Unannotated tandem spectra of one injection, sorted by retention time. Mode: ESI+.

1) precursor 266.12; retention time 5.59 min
STRONG, >25%: m/z 160.133, 164.049, 178.038, 182.060, 206.033, 207.019, 219.092
WEAK, <25%: m/z 73.028, 89.059, 100.076, 104.071, 107.049, 122.081, 132.065, 144.063, 144.982, 160.028, 160.977, 174.992, 176.972, 178.988, 179.043, 181.076, 193.076, 196.049, 200.076, 201.080, 202.074, 203.022, 207.037, 218.087, 219.983, 220.075, 224.044, 237.994, 249.104

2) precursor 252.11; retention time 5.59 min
STRONG, >25%: m/z 104.070, 146.081, 148.077, 178.038, 182.031, 204.104, 206.033, 210.026, 210.969, 211.976
WEAK, <25%: m/z 56.050, 59.049, 87.044, 89.059, 98.984, 103.075, 122.081, 128.070, 131.070, 132.102, 133.086, 136.062, 160.028, 162.948, 164.021, 180.959, 187.028, 188.023, 196.049, 200.042, 205.038, 207.121, 211.030, 228.037, 233.130, 234.112

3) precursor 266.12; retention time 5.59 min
STRONG, >25%: m/z 160.133, 164.050, 178.038, 200.077, 206.033, 207.019, 219.092
WEAK, <25%: m/z 73.028, 89.060, 100.076, 104.070, 107.049, 122.081, 133.086, 134.081, 144.063, 160.029, 160.977, 161.136, 162.061, 173.077, 174.993, 176.972, 178.988, 181.076, 182.060, 193.077, 196.049, 201.081, 207.037, 218.087, 219.984, 220.075, 224.044, 226.001, 249.102

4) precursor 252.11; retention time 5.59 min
STRONG, >25%: m/z 104.070, 146.081, 148.077, 182.031, 204.103, 206.033, 210.026, 210.968, 211.977
WEAK, <25%: m/z 56.050, 59.049, 89.060, 103.075, 121.086, 122.081, 131.070, 132.102, 133.086, 136.062, 160.028, 162.948, 164.021, 178.039, 180.958, 186.093, 187.028, 188.023, 193.086, 197.117, 200.042, 205.039, 207.122, 211.029, 228.036, 233.130, 234.113

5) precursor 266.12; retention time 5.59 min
STRONG, >25%: m/z 160.133, 164.049, 182.060, 200.077, 206.033, 207.019, 219.092
WEAK, <25%: m/z 73.028, 84.960, 89.059, 91.054, 100.076, 104.071, 107.049, 122.081, 133.086, 144.063, 160.028, 162.061, 174.993, 176.972, 178.038, 178.987, 181.076, 193.076, 196.050, 201.080, 202.074, 203.022, 207.037, 218.087, 219.018, 219.983, 220.076, 224.045, 249.100

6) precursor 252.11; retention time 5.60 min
STRONG, >25%: m/z 91.054, 92.057, 104.071, 146.081, 148.077, 159.121, 178.039, 182.031, 204.103, 206.033, 210.026, 211.977
WEAK, <25%: m/z 59.049, 89.059, 98.984, 103.075, 122.081, 128.070, 133.086, 136.062, 158.117, 160.028, 162.948, 164.021, 169.016, 180.958, 187.027, 188.023, 193.085, 200.042, 205.038, 210.968, 211.029, 228.036, 233.130, 234.113

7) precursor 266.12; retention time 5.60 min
STRONG, >25%: m/z 160.133, 164.049, 200.076, 206.033, 207.019, 219.092
WEAK, <25%: m/z 73.028, 89.060, 100.075, 104.070, 107.049, 122.081, 144.063, 160.028, 162.061, 174.992, 176.972, 178.039, 178.987, 181.076, 182.060, 193.003, 193.076, 196.048, 201.080, 202.074, 203.021, 207.037, 209.117, 218.087, 219.984, 220.076, 220.907, 224.044, 228.015, 249.104

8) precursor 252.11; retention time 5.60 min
STRONG, >25%: m/z 91.054, 92.057, 104.071, 158.118, 159.121, 182.031, 206.033, 210.026
WEAK, <25%: m/z 56.050, 58.065, 59.049, 87.044, 89.060, 103.075, 122.081, 128.070, 131.070, 133.086, 136.062, 146.081, 148.077, 160.028, 160.122, 162.948, 164.021, 178.038, 180.958, 187.028, 188.023, 193.085, 204.103, 205.038, 210.968, 211.029, 211.977, 233.130

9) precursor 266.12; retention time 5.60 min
STRONG, >25%: m/z 164.050, 178.038, 200.076, 206.033, 207.019, 219.092
WEAK, <25%: m/z 73.028, 89.060, 100.076, 104.070, 107.049, 122.081, 133.086, 144.063, 144.982, 160.028, 160.133, 161.077, 162.061, 174.993, 176.972, 178.987, 181.076, 182.060, 193.076, 196.049, 201.080, 202.076, 207.037, 218.087, 219.019, 219.984, 220.075, 224.045, 237.994, 249.101

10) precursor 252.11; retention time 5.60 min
STRONG, >25%: m/z 91.054, 92.057, 158.117, 159.121
WEAK, <25%: m/z 58.065, 59.049, 89.060, 93.061, 103.075, 104.070, 133.086, 136.061, 146.081, 148.077, 160.122, 162.948, 178.038, 182.031, 187.028, 204.103, 205.038, 206.033, 210.026, 210.968, 211.977, 233.130

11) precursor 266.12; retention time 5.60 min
STRONG, >25%: m/z 164.049, 178.038, 206.033, 207.019, 219.092
WEAK, <25%: m/z 73.028, 89.060, 100.075, 104.070, 107.049, 133.086, 144.063, 146.039, 160.029, 160.133, 162.061, 174.993, 176.972, 178.987, 181.076, 182.060, 193.003, 196.050, 200.077, 201.080, 202.075, 207.037, 209.079, 218.087, 219.983, 220.075, 220.907, 224.044, 225.046, 237.994, 249.101

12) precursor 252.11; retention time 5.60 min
STRONG, >25%: m/z 91.054, 92.057, 158.117, 159.121
WEAK, <25%: m/z 58.065, 59.049, 93.061, 104.070, 146.081, 148.077, 160.122, 178.039, 182.031, 187.027, 204.104, 206.033, 210.026, 211.977

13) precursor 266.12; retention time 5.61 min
STRONG, >25%: m/z 164.050, 178.039, 182.060, 200.076, 206.033, 207.019, 219.092
WEAK, <25%: m/z 73.028, 89.060, 100.075, 104.070, 107.049, 122.081, 133.086, 144.063, 160.133, 162.060, 171.071, 174.993, 176.973, 178.987, 179.042, 181.076, 193.077, 196.049, 201.080, 202.074, 203.022, 207.037, 218.087, 219.019, 219.984, 220.076, 220.906, 224.044, 249.101

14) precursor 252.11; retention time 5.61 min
STRONG, >25%: m/z 91.054, 92.057, 158.117, 159.121
WEAK, <25%: m/z 58.065, 93.061, 104.070, 160.123, 206.034, 210.026

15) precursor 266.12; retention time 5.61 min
STRONG, >25%: m/z 164.050, 200.077, 206.033, 207.019, 219.092
WEAK, <25%: m/z 73.028, 89.059, 91.054, 100.075, 104.070, 107.049, 122.081, 133.086, 144.052, 144.063, 144.981, 160.028, 160.133, 163.064, 174.992, 176.972, 178.038, 181.076, 182.060, 193.076, 196.049, 201.080, 202.075, 207.037, 218.088, 219.017, 219.983, 220.075, 224.044, 237.993, 249.101

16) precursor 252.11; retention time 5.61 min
STRONG, >25%: m/z 91.054, 92.057, 158.117, 159.121
WEAK, <25%: m/z 58.065, 93.061, 104.070, 146.081, 160.122, 206.033

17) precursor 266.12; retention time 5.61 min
STRONG, >25%: m/z 164.050, 206.033, 207.019, 219.092
WEAK, <25%: m/z 73.028, 89.060, 100.075, 104.070, 107.049, 122.081, 133.086, 144.063, 160.028, 160.132, 162.061, 174.993, 176.972, 178.039, 178.988, 181.076, 182.060, 193.077, 196.050, 200.077, 201.079, 202.076, 203.022, 207.037, 218.087, 219.984, 220.075, 224.044, 237.996, 249.102

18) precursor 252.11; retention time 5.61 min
STRONG, >25%: m/z 91.054, 92.057, 158.117, 159.121
WEAK, <25%: m/z 58.065, 93.061, 104.070, 160.123, 206.033

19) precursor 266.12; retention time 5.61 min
STRONG, >25%: m/z 164.050, 178.039, 200.077, 206.033, 207.019, 219.092
WEAK, <25%: m/z 73.028, 84.959, 89.059, 100.076, 104.071, 122.081, 133.086, 144.063, 146.039, 160.028, 160.133, 161.077, 162.061, 174.992, 176.972, 178.987, 181.076, 182.060, 193.003, 193.076, 196.049, 201.080, 202.074, 203.022, 207.038, 218.088, 219.984, 220.075, 224.044, 249.102

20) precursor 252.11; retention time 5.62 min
STRONG, >25%: m/z 91.054, 92.057, 158.117, 159.121
WEAK, <25%: m/z 58.065, 93.061, 160.123, 206.033, 210.026

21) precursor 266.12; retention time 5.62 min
STRONG, >25%: m/z 164.049, 182.060, 200.076, 206.033, 207.019, 219.092
WEAK, <25%: m/z 73.028, 89.059, 100.076, 104.071, 122.081, 133.086, 134.081, 144.063, 146.039, 160.028, 160.133, 160.977, 162.061, 176.972, 178.039, 178.987, 181.076, 193.077, 196.049, 201.080, 202.075, 207.037, 209.078, 218.087, 219.018, 219.984, 220.075, 220.905, 224.043, 249.103

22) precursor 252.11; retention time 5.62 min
STRONG, >25%: m/z 91.054, 92.057, 158.117, 159.121
WEAK, <25%: m/z 58.065, 93.061, 160.122

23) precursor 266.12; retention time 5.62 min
STRONG, >25%: m/z 164.050, 200.076, 206.033, 207.019, 219.092
WEAK, <25%: m/z 73.028, 84.960, 89.060, 91.054, 100.076, 104.070, 122.081, 133.086, 144.063, 160.028, 160.976, 162.061, 176.971, 178.039, 178.988, 179.042, 181.076, 182.060, 193.076, 196.049, 201.079, 202.075, 203.023, 207.037, 218.088, 219.020, 219.983, 220.076, 220.906, 224.044, 249.102

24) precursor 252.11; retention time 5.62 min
STRONG, >25%: m/z 91.054, 92.057, 158.117, 159.121
WEAK, <25%: m/z 58.065, 93.061, 160.123

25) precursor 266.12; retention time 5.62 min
STRONG, >25%: m/z 164.049, 178.039, 182.060, 200.076, 206.033, 207.019, 219.092
WEAK, <25%: m/z 73.028, 89.060, 100.076, 104.071, 122.082, 133.086, 144.063, 144.982, 146.039, 160.028, 162.061, 174.993, 176.972, 178.987, 179.043, 181.076, 193.076, 196.049, 201.080, 202.074, 203.024, 207.037, 218.087, 219.985, 220.076, 224.044, 225.047, 237.995, 249.103

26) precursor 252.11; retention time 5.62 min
STRONG, >25%: m/z 91.054, 92.057, 158.117, 159.121
WEAK, <25%: m/z 58.065, 59.069, 93.061, 160.122

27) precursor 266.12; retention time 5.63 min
STRONG, >25%: m/z 164.050, 178.039, 182.060, 200.076, 206.033, 207.019, 219.092
WEAK, <25%: m/z 73.028, 84.960, 89.060, 100.076, 104.070, 122.081, 133.086, 144.063, 160.028, 161.078, 162.061, 163.065, 176.972, 178.987, 181.076, 193.003, 193.076, 196.049, 201.080, 202.075, 202.895, 207.037, 218.088, 219.019, 219.984, 220.075, 224.044, 228.016, 249.101

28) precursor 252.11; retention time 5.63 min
STRONG, >25%: m/z 91.054, 92.057, 158.117, 159.121
WEAK, <25%: m/z 58.065, 160.123

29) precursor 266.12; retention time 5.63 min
STRONG, >25%: m/z 164.049, 200.077, 206.033, 207.019, 219.091
WEAK, <25%: m/z 73.028, 89.060, 95.085, 100.076, 104.070, 122.080, 133.086, 144.063, 160.028, 162.061, 172.055, 173.078, 174.992, 176.971, 178.038, 178.988, 181.076, 182.060, 193.077, 196.049, 201.079, 203.022, 207.037, 218.087, 219.019, 219.984, 220.075, 224.044, 228.014, 249.102, 266.123

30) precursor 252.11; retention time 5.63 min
STRONG, >25%: m/z 91.054, 92.057, 158.117, 159.121
WEAK, <25%: m/z 58.065, 93.061, 160.122

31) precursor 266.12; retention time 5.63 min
STRONG, >25%: m/z 164.050, 178.039, 200.076, 206.033, 207.019, 219.092
WEAK, <25%: m/z 57.070, 73.028, 81.070, 89.060, 95.085, 104.070, 123.080, 133.086, 144.063, 146.039, 160.028, 160.976, 162.061, 174.992, 176.973, 181.076, 182.060, 193.076, 201.080, 202.075, 203.023, 207.037, 218.087, 219.019, 219.983, 220.076, 220.906, 224.044, 237.994, 249.102

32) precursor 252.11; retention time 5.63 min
STRONG, >25%: m/z 91.054, 92.057, 158.117, 159.121
WEAK, <25%: m/z 58.065, 93.061, 160.123, 210.026

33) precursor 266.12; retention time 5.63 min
STRONG, >25%: m/z 164.049, 178.038, 182.060, 200.076, 206.033, 207.019, 219.092, 220.075
WEAK, <25%: m/z 73.028, 84.960, 89.060, 100.075, 104.071, 122.080, 133.086, 144.063, 160.028, 161.076, 162.061, 176.971, 178.988, 179.041, 181.076, 193.076, 196.049, 201.080, 202.075, 203.022, 207.037, 218.086, 219.018, 219.984, 220.907, 224.044, 228.014, 249.103

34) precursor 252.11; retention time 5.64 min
STRONG, >25%: m/z 91.054, 92.057, 158.117, 159.121
WEAK, <25%: m/z 58.065, 93.061, 160.122, 206.033, 210.026

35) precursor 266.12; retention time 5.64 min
STRONG, >25%: m/z 164.050, 200.076, 206.033, 207.019, 219.091
WEAK, <25%: m/z 73.028, 84.960, 89.060, 100.075, 104.070, 122.081, 133.086, 134.081, 144.063, 160.028, 161.077, 162.061, 169.085, 171.071, 176.972, 178.039, 181.076, 182.060, 193.076, 196.050, 201.080, 202.075, 207.038, 218.088, 219.021, 219.983, 220.075, 220.906, 224.044, 228.015, 249.102

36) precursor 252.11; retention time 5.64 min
STRONG, >25%: m/z 91.054, 92.057, 158.117, 159.121
WEAK, <25%: m/z 58.065, 59.069, 93.061, 160.122, 206.034, 210.026

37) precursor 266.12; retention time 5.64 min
STRONG, >25%: m/z 164.050, 182.060, 200.077, 206.033, 207.019, 219.091
WEAK, <25%: m/z 73.028, 89.060, 100.076, 104.071, 122.081, 123.116, 133.086, 144.062, 160.028, 162.061, 163.063, 171.071, 174.993, 176.972, 178.039, 179.042, 181.076, 193.003, 193.076, 196.050, 201.079, 207.037, 218.088, 219.019, 219.983, 220.075, 224.044, 226.001, 237.993, 249.102

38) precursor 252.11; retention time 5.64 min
STRONG, >25%: m/z 91.054, 92.057, 158.117, 159.121
WEAK, <25%: m/z 58.065, 93.061, 160.123, 206.033, 210.025

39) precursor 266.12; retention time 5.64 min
STRONG, >25%: m/z 164.050, 178.038, 200.076, 206.034, 207.019, 219.092
WEAK, <25%: m/z 73.028, 89.060, 100.076, 104.070, 119.049, 122.081, 133.086, 144.063, 160.028, 161.077, 172.054, 174.993, 176.972, 178.988, 179.042, 181.076, 182.060, 193.076, 196.049, 201.080, 202.076, 207.037, 218.087, 219.019, 219.984, 220.076, 220.906, 224.045, 237.994, 249.103

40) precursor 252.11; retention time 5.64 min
STRONG, >25%: m/z 91.054, 92.057, 158.117, 159.121
WEAK, <25%: m/z 58.065, 93.061, 160.122, 206.034, 210.026

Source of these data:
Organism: Xenopus laevis
Instrument: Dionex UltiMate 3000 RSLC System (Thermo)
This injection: material: testes genomic DNA
Project: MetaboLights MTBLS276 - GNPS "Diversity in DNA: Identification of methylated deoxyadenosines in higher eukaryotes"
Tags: blank, Escherichia coli, Xenopus laevis, reference compound
Accession: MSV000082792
